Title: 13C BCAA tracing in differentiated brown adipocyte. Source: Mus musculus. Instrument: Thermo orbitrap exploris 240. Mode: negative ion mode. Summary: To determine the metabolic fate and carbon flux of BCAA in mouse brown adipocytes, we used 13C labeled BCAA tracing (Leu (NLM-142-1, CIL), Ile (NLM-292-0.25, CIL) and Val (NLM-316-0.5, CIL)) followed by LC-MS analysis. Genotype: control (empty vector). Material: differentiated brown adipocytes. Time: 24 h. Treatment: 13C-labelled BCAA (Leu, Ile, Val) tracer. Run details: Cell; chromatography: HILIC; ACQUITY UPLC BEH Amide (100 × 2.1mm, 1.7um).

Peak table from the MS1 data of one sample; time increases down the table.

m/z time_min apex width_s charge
287.9946 1.25 1.9e5 62 -
348.0199 1.25 1.1e5 10 -
462.8452 1.25 1.1e5 16 -
356.1712 1.27 2.7e5 14 -
252.1010 1.27 2.4e5 13 -
202.0989 1.27 2.3e5 8 -
274.9327 1.27 1.9e5 44 -
150.0231 1.27 1.7e5 10 -
351.0103 1.27 1.2e5 12 -
203.0743 1.28 1.0e6 17 -
263.1031 1.28 2.8e5 27 -
101.0357 1.28 2.7e5 8 -
193.0344 1.28 1.6e5 10 -
295.9914 1.28 1.5e5 4 -
282.0834 1.28 1.3e5 9 -
89.0429 1.28 1.2e5 14 -
118.0502 1.30 4.9e5 30 -
293.1762 1.30 4.8e5 12 1
292.1405 1.30 2.0e5 10 -
149.9946 1.30 1.8e5 45 -
179.0381 1.30 1.6e5 26 -
294.0961 1.30 1.1e5 8 -
197.0435 1.30 1.1e5 5 -
202.0515 1.31 1.1e6 7 1
135.0725 1.31 1.0e6 10 -
202.0605 1.31 8.3e5 24 -
278.1221 1.31 5.5e5 11 -
158.9774 1.31 4.4e5 18 -
124.9800 1.31 3.5e5 4 -
211.9467 1.31 2.1e5 28 -
268.0960 1.31 2.1e5 10 -
87.0451 1.31 2.0e5 31 -
323.0024 1.31 1.9e5 10 -
274.0758 1.31 1.3e5 12 -
134.0462 1.31 9.6e4 9 -
183.0662 1.31 9.6e4 8 -
233.0529 1.31 9.4e4 5 -
295.1150 1.32 4.1e5 10 -
256.1015 1.32 1.3e5 10 -
273.1054 1.32 1.2e5 10 -
416.9049 1.32 8.7e4 14 -
271.0462 1.32 8.2e4 6 -
211.0588 1.34 2.8e5 14 -
284.1255 1.34 2.1e5 12 -
164.0565 1.34 1.9e5 8 -
122.9826 1.34 1.3e5 25 -
255.0643 1.34 7.7e4 6 -
217.0790 1.35 7.6e5 13 -
293.1411 1.35 3.4e5 10 -
299.1446 1.35 2.6e5 9 -
287.1210 1.35 2.2e5 10 -
179.0351 1.35 1.8e5 13 -
204.9244 1.35 1.4e5 7 -
279.1087 1.35 1.2e5 9 -
236.0275 1.35 9.0e4 7 -
220.0536 1.37 4.5e5 12 -
201.0348 1.37 3.2e5 10 -
267.0907 1.37 1.4e5 12 -
172.9579 1.37 1.4e5 5 -
251.1138 1.37 1.4e5 11 -
293.1246 1.37 1.2e5 6 -
338.9855 1.37 1.1e5 9 -
325.1254 1.37 1.1e5 16 -
350.0168 1.37 8.1e4 5 -
197.0223 1.38 5.1e5 10 -
321.0054 1.38 2.7e5 12 -
297.1290 1.38 2.6e5 7 -
160.9744 1.38 2.6e5 19 -
202.0928 1.38 2.5e5 3 -
224.0414 1.38 2.4e5 10 -
199.0193 1.38 1.9e5 9 -
159.0664 1.38 1.3e5 10 -
218.0495 1.38 1.1e5 12 -
354.0045 1.38 1.0e5 8 -
374.8801 1.38 9.3e4 7 -
163.0612 1.40 5.7e5 10 -
282.1099 1.40 2.4e5 10 -
163.0071 1.40 2.2e5 10 -
164.0023 1.40 2.1e5 10 -
161.9136 1.40 2.0e5 11 -
202.1029 1.40 1.6e5 30 -
357.0138 1.40 1.5e5 11 -
111.9473 1.40 1.2e5 34 -
281.0412 1.40 1.2e5 10 -
361.2436 1.40 1.0e5 6 -
126.9050 1.40 1.0e5 5 -
381.0511 1.40 9.4e4 10 -
352.0074 1.41 1.6e5 10 -
105.9895 1.41 1.4e5 76 -
120.0542 1.43 9.7e5 9 -
199.0379 1.43 7.7e5 11 -
221.0667 1.43 5.3e5 10 -
71.0139 1.43 3.4e5 12 -
142.9822 1.43 1.5e5 45 -
358.9065 1.43 1.5e5 32 -
308.9052 1.43 1.4e5 29 -
178.0157 1.43 1.4e5 28 -
354.9981 1.43 1.3e5 9 -
118.9926 1.43 9.2e4 12 -
315.0725 1.43 9.1e4 9 -
